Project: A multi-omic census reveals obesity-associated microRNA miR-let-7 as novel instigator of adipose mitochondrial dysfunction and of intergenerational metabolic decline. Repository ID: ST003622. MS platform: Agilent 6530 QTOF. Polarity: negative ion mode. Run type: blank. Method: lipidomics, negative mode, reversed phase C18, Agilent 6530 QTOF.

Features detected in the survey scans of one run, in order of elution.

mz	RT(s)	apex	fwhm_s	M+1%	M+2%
401.131	139	1.5e3	38	-	-
709.019	139	1.3e3	16	-	-
303.000	140	9.5e2	21	-	-
202.030	141	1.1e3	19	-	-
223.135	141	1.1e3	5	-	-
292.030	141	1.2e3	9	-	-
292.019	142	1.1e3	8	-	-
381.225	142	1.0e3	8	-	-
441.253	142	1.0e3	7	-	-
372.309	142	9.5e2	5	-	-
555.333	143	1.2e3	8	-	-
283.034	143	1.2e3	21	-	-
340.126	144	1.1e3	5	-	-
197.050	144	1.0e3	3	-	-
335.031	144	1.0e3	16	-	-
195.082	144	1.6e3	3	-	-
423.143	144	1.4e3	5	-	-
221.014	144	1.3e3	2	-	-
983.011	144	1.2e3	26	-	-
415.301	145	1.1e3	3	-	-
423.150	146	1.6e3	3	-	-
422.142	146	1.5e3	14	-	-
180.972	146	9.8e2	20	-	-
430.158	146	1.1e3	15	-	-
422.149	147	1.4e3	21	-	-
179.054	147	1.4e3	57	-	-
203.025	147	1.0e3	14	-	-
301.214	148	1.3e3	7	-	-
249.975	148	9.7e2	7	-	-
155.028	148	9.3e2	6	-	-
217.162	148	1.1e3	4	-	-
219.002	149	1.6e3	66	-	-
340.121	149	1.2e3	4	-	-
455.108	149	9.3e2	7	-	-
255.009	149	1.5e3	23	-	-
154.998	149	1.5e3	11	-	-
300.007	150	1.4e3	46	-	-
388.029	150	1.0e3	19	-	-
465.301	150	1.4e3	7	42	-
155.002	151	1.3e3	5	-	-
323.215	151	9.2e2	5	-	-
448.174	152	1.3e3	83	-	-
266.150	152	1.1e3	5	-	-
482.148	152	1.0e3	14	-	-
381.233	153	1.0e3	5	-	-
197.050	153	1.3e3	6	-	-
805.981	153	1.3e3	7	-	-
209.003	153	1.1e3	21	-	-
417.222	154	1.5e3	9	-	-
269.239	154	1.2e3	5	-	-
441.249	155	1.4e3	15	-	-
325.181	155	1.2e3	4	-	-
240.975	155	1.2e3	25	-	-
347.148	155	9.9e2	10	-	-
430.155	155	9.6e2	37	-	-
511.307	155	9.5e2	5	-	-
292.028	155	9.5e2	7	-	-
221.012	155	1.5e3	5	-	-
403.120	156	9.8e2	13	-	-
195.991	156	9.8e2	23	-	-
444.329	156	1.2e3	6	-	-
417.317	156	1.1e3	89	-	-
253.028	156	1.0e3	19	-	-
403.000	156	9.1e2	6	-	-
541.317	157	1.1e3	7	48	-
352.210	157	9.8e2	17	-	-
440.998	157	9.7e2	29	-	-
203.023	157	9.1e2	4	-	-
203.028	157	9.5e2	4	-	-
537.378	157	9.1e2	2	-	-
520.907	158	1.1e3	23	-	-
157.083	158	9.8e2	15	-	-
588.331	158	9.4e2	6	60	-
226.979	159	1.2e3	15	-	-
405.219	159	9.2e2	6	-	-
283.038	159	1.2e3	3	-	-
197.047	160	1.3e3	7	-	-
255.012	160	1.4e3	8	-	-
234.972	161	1.2e3	5	-	-
388.027	161	1.0e3	25	-	-
441.250	161	1.3e3	17	-	-
209.003	161	1.2e3	18	-	-
180.971	161	9.8e2	25	-	-
381.230	162	1.5e3	33	-	-
425.255	162	1.1e3	31	-	-
671.406	163	1.0e3	4	-	-
297.241	163	9.8e2	27	-	-
266.150	163	1.1e3	10	-	-
325.183	164	1.1e3	13	-	-
277.183	164	1.6e3	73	-	-
311.168	164	1.4e3	38	-	-
303.000	164	1.0e3	8	-	-
773.476	164	9.7e2	8	-	-
121.031	165	1.7e3	69	-	-
154.996	165	1.3e3	4	-	-
497.291	165	1.3e3	9	-	-
179.052	165	1.2e3	4	-	-
519.365	165	1.1e3	4	-	-
195.988	166	1.1e3	4	-	-
523.360	167	1.4e3	5	-	-
